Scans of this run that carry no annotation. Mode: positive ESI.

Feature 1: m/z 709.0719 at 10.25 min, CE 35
71.0377(0.15)
88.0641(0.37)
90.0611(0.03)
105.0905(0.03)
124.0404(0.03)
177.0433(1.00)
179.0405(0.31)
194.0702(0.03)
230.0466(0.08)
283.0495(0.69)
285.0465(0.45)
336.0527(0.71)
338.0497(0.59)
389.0560(0.06)
391.0526(0.04)

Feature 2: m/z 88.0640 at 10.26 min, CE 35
58.0659(0.07)
60.0816(0.05)
70.0658(1.00)
71.0498(0.08)
71.0691(0.10)

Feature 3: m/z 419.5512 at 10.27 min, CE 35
73.0018(0.50)
73.0249(0.58)
86.0969(1.00)
88.0640(0.74)
170.8900(0.47)
176.8215(0.48)
177.0432(0.82)
179.0405(0.95)
199.2467(0.53)
255.0433(0.53)
271.3387(0.54)
285.0468(0.58)
287.0440(0.68)
293.0865(0.49)
340.0467(0.64)
342.3886(0.56)
344.2832(0.50)
363.1736(0.53)

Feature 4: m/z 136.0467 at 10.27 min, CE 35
55.0186(0.03)
63.0271(0.76)
64.0265(0.21)
64.0304(0.53)
73.0291(0.91)
74.0324(1.00)

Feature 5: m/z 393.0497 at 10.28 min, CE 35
51.0345(0.25)
57.9122(0.31)
79.0081(0.31)
88.0640(0.58)
88.8869(0.31)
90.0702(0.30)
128.0582(0.31)
133.8528(0.35)
179.0407(0.93)
218.0277(1.00)
218.0401(0.62)
268.7963(0.34)
309.7393(0.33)
326.2999(0.32)

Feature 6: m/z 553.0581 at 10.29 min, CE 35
88.0640(0.39)
105.0166(0.12)
169.1078(0.14)
177.0438(0.72)
179.0405(0.68)
181.0376(0.18)
192.2456(0.12)
214.8326(1.00)
214.8454(0.44)
271.7563(0.16)
283.0497(0.14)
285.0466(0.48)
287.0444(0.28)
336.0525(0.35)
338.0502(0.59)
340.0460(0.29)
342.0440(0.16)
432.8928(0.13)

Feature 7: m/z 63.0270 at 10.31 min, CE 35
59.9672(0.02)
61.0114(0.28)
63.0270(1.00)

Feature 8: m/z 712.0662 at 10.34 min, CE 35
71.0377(0.17)
73.0347(0.04)
88.0641(0.38)
89.0611(0.04)
90.0611(0.09)
105.0903(0.04)
177.0434(1.00)
178.0407(0.13)
179.0404(0.72)
180.0374(0.07)
181.0373(0.10)
230.0467(0.05)
232.0433(0.05)
283.0496(0.43)
284.0463(0.14)
285.0467(0.68)
286.0434(0.14)
287.0435(0.25)
288.0421(0.03)
336.0527(0.38)
337.0506(0.13)
338.0499(0.85)
339.0471(0.30)
340.0469(0.39)
341.0443(0.06)
342.0440(0.08)
389.0576(0.05)
391.0529(0.16)
392.0523(0.10)
393.0507(0.13)
444.0557(0.04)
446.0521(0.07)

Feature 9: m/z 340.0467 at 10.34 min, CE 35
57.0342(0.08)
58.0658(0.34)
60.0815(0.07)
61.9156(0.04)
61.9538(0.04)
61.9755(0.04)
69.9341(0.04)
71.0377(0.09)
73.0348(0.07)
88.0640(0.19)
100.1123(0.15)
135.0107(0.07)
141.0019(0.12)
144.1016(0.18)
149.0069(0.05)
160.1322(0.04)
161.9850(0.04)
177.0437(0.21)
179.0177(0.12)
179.0405(0.57)
181.0372(0.17)
244.1349(1.00)
263.0380(0.05)
270.0209(0.05)
309.9294(0.05)
322.1121(0.89)

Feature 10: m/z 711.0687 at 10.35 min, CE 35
71.0377(0.15)
88.0641(0.30)
90.0611(0.07)
105.0904(0.03)
177.0434(1.00)
179.0403(0.55)
181.0374(0.07)
218.2621(0.05)
218.2747(0.03)
230.0463(0.06)
232.0431(0.03)
283.0494(0.38)
285.0466(0.61)
287.0436(0.14)
336.0530(0.36)
338.0497(0.72)
340.0469(0.27)
391.0533(0.08)
444.0557(0.04)

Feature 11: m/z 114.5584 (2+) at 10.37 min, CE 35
53.0979(0.06)
55.0550(0.07)
58.0657(0.08)
63.2066(0.06)
66.5694(0.07)
69.3593(0.06)
69.3953(0.09)
69.3974(0.07)
70.0659(0.11)
72.0814(1.00)
72.3470(0.07)
72.3552(0.05)
72.3996(0.06)
72.4929(0.05)
73.0290(0.11)
73.3166(0.06)
78.9315(0.06)
79.0549(0.11)
81.6436(0.05)
85.0764(0.08)
97.0652(0.08)
97.0845(0.08)
98.0603(0.10)
98.0969(0.17)
99.7413(0.06)
104.0184(0.06)
140.0513(0.06)
140.9425(0.07)
154.0129(0.06)
217.4805(0.38)

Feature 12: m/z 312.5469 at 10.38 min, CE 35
70.9200(0.33)
88.0639(0.41)
91.0546(0.69)
133.0347(0.48)
155.8155(0.37)
175.0453(0.78)
177.0436(0.55)
179.0409(0.82)
217.0559(0.52)
220.8632(0.84)
277.0771(0.35)
295.0871(1.00)
307.2755(0.36)

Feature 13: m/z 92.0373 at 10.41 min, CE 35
52.0189(1.00)
65.0266(0.23)
78.9031(0.08)
92.0373(0.12)

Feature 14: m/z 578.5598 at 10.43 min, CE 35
95.0542(0.63)
105.1352(0.66)
179.0406(1.00)
185.9678(0.63)
190.1435(0.71)
283.0498(0.69)
497.2052(0.63)
533.9313(0.61)
541.7863(0.68)

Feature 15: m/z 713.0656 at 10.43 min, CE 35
71.0377(0.20)
73.0348(0.06)
88.0641(0.42)
90.0611(0.11)
177.0435(0.86)
179.0405(1.00)
181.0374(0.20)
194.0692(0.03)
230.0468(0.07)
232.0438(0.06)
234.0407(0.03)
283.0497(0.32)
285.0468(0.72)
287.0438(0.40)
289.0407(0.06)
301.9996(0.06)
336.0532(0.26)
338.0500(0.85)
340.0471(0.72)
342.0445(0.13)
391.0529(0.10)
393.0502(0.10)
446.0541(0.06)
639.8650(0.03)

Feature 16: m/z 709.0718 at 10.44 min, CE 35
71.0378(0.13)
88.0641(0.34)
90.0612(0.03)
177.0435(1.00)
179.0405(0.30)
230.0467(0.05)
283.0497(0.73)
285.0468(0.46)
336.0529(0.66)
338.0500(0.55)
389.0564(0.05)
391.0532(0.06)

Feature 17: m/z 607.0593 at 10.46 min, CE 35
64.9144(0.03)
71.0377(0.18)
73.0348(0.07)
75.1103(0.04)
88.0641(0.53)
90.0611(0.20)
105.0906(0.07)
111.8552(0.03)
120.9747(0.03)
177.0434(0.77)
179.0404(1.00)
181.0374(0.29)
200.0768(0.03)
220.0411(0.08)
230.0468(0.04)
232.0435(0.07)
237.8230(0.04)
283.0495(0.25)
285.0465(0.61)
287.0435(0.60)
289.0407(0.11)
322.7960(0.03)
336.0524(0.13)
338.0497(0.67)
340.0468(0.72)
340.0684(0.05)
342.0439(0.26)

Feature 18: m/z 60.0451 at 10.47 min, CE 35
60.0451(0.76)
60.0581(0.33)
60.0645(1.00)

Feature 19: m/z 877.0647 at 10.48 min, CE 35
71.0378(0.10)
78.9530(0.08)
88.0643(0.14)
107.9892(0.10)
137.1564(0.11)
169.0271(0.09)
177.0435(0.47)
179.0405(0.96)
181.0374(0.45)
283.0496(0.15)
285.0471(0.56)
287.0436(0.73)
289.0411(0.28)
315.0436(0.13)
336.0530(0.20)
338.0499(0.68)
340.0467(1.00)
341.0439(0.12)
342.0437(0.52)
343.0051(0.16)
343.0444(0.11)
344.0399(0.13)
393.0500(0.44)
394.0480(0.25)
395.0462(0.31)
397.0457(0.16)
421.0478(0.14)
446.0533(0.30)
447.0521(0.30)
448.0504(0.42)
449.0500(0.17)
501.0536(0.15)
554.0594(0.14)
555.0546(0.34)
556.0543(0.14)
748.3889(0.13)

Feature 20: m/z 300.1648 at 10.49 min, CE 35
55.1584(0.58)
55.2337(0.54)
57.2048(0.55)
57.2481(0.65)
69.7970(0.90)
78.1360(0.58)
82.8170(0.57)
83.1903(0.60)
83.4358(0.72)
97.6842(0.63)
105.6452(0.66)
156.3977(0.74)
170.1673(0.70)
207.6619(0.82)
226.8005(0.77)
300.1647(1.00)

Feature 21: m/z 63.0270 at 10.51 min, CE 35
59.9671(0.01)
61.0114(0.26)
63.0270(1.00)

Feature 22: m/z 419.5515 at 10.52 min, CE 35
51.9610(0.23)
64.0614(0.20)
71.0861(0.25)
88.0640(0.66)
118.0757(0.25)
177.0434(0.93)
179.0404(1.00)
181.0372(0.22)
219.1925(0.55)
219.2044(0.45)
251.0470(0.32)
285.0467(0.42)
287.0436(0.60)
304.1392(0.22)
338.0486(0.43)
340.0478(0.46)

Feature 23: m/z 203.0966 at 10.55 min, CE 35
128.0650(0.04)
157.0914(0.98)
203.0968(1.00)

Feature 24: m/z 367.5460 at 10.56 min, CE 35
52.0325(0.71)
63.9654(0.64)
136.8316(0.75)
179.0419(1.00)
226.8001(0.81)

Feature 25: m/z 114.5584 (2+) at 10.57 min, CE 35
52.0458(0.06)
53.1051(0.05)
55.0550(0.11)
56.2781(0.05)
56.9178(0.06)
58.0659(0.08)
61.4867(0.07)
63.9536(0.05)
64.8723(0.06)
66.5151(0.07)
66.5507(0.06)
66.5765(0.06)
69.0342(0.09)
69.2715(0.07)
69.4063(0.11)
70.0658(0.07)
71.4550(0.07)
72.0815(1.00)
79.0547(0.06)
83.2237(0.05)
86.0605(0.07)
94.9910(0.07)
97.0652(0.08)
98.0604(0.11)
98.0969(0.14)
123.6513(0.08)
134.8929(0.05)
158.7440(0.07)
161.6258(0.05)
162.3264(0.06)
165.7814(0.06)
167.7034(0.07)
173.6317(0.07)

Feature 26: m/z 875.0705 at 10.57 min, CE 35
71.0377(0.15)
88.0642(0.16)
90.0613(0.08)
177.0434(0.58)
179.0405(0.77)
181.0376(0.26)
220.2635(0.15)
283.0497(0.29)
285.0464(0.63)
286.0450(0.10)
287.0439(0.48)
289.0408(0.13)
336.0531(0.19)
338.0500(0.83)
339.0485(0.12)
340.0468(1.00)
341.0453(0.09)
342.0434(0.37)
391.0522(0.23)
392.0511(0.21)
393.0499(0.49)
394.0473(0.24)
395.0468(0.20)
420.0490(0.10)
421.0500(0.07)
444.0567(0.12)
445.0566(0.12)
446.0542(0.27)
447.0514(0.15)
448.0501(0.18)
499.0560(0.08)
552.0590(0.15)
553.0587(0.21)
554.0576(0.24)
555.0555(0.10)
715.0617(0.07)

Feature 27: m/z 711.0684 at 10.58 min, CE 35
71.0377(0.12)
88.0641(0.34)
90.0611(0.06)
105.0904(0.04)
177.0434(1.00)
179.0404(0.63)
181.0374(0.05)
230.0462(0.04)
232.0438(0.06)
283.0495(0.43)
285.0466(0.64)
287.0437(0.14)
336.0528(0.39)
337.0511(0.04)
338.0497(0.76)
340.0468(0.25)
389.0559(0.04)
391.0536(0.10)
393.0483(0.04)
444.0558(0.04)
446.0525(0.03)

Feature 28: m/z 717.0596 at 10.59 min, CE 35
71.0377(0.14)
73.0347(0.07)
88.0641(0.29)
90.0611(0.22)
177.0434(0.44)
179.0404(1.00)
181.0374(0.69)
183.0347(0.06)
220.7977(0.06)
232.0440(0.06)
234.0403(0.04)
283.0497(0.08)
285.0465(0.46)
287.0436(0.69)
289.0407(0.32)
291.0374(0.04)
338.0497(0.26)
340.0469(0.86)
342.0441(0.62)
344.0410(0.17)
393.0502(0.05)
395.0468(0.06)
448.0496(0.04)

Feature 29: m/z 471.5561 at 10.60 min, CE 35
64.9696(0.20)
72.9824(0.21)
110.0073(0.19)
115.0758(0.19)
129.0539(0.22)
151.9325(0.20)
162.1331(0.22)
163.1658(0.21)
165.9970(0.22)
177.0434(0.41)
179.0406(0.28)
218.2787(1.00)
283.0499(0.26)
285.0473(0.21)
313.8310(0.21)
396.0937(0.20)

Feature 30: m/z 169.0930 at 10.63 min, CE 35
105.9960(0.09)
124.0064(1.00)

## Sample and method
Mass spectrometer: Q Exactive
Sample: latitude and longitude as deposited: 48.15 N, 123.01 W; setting: Puget Sound seawater, 8 m depth, summer; method: HILIC positive mode DDA; dose: 90 nM; material: marine particulate matter on filter; time: 96 hours; treatment: 13C7,15N-labelled homarine
Data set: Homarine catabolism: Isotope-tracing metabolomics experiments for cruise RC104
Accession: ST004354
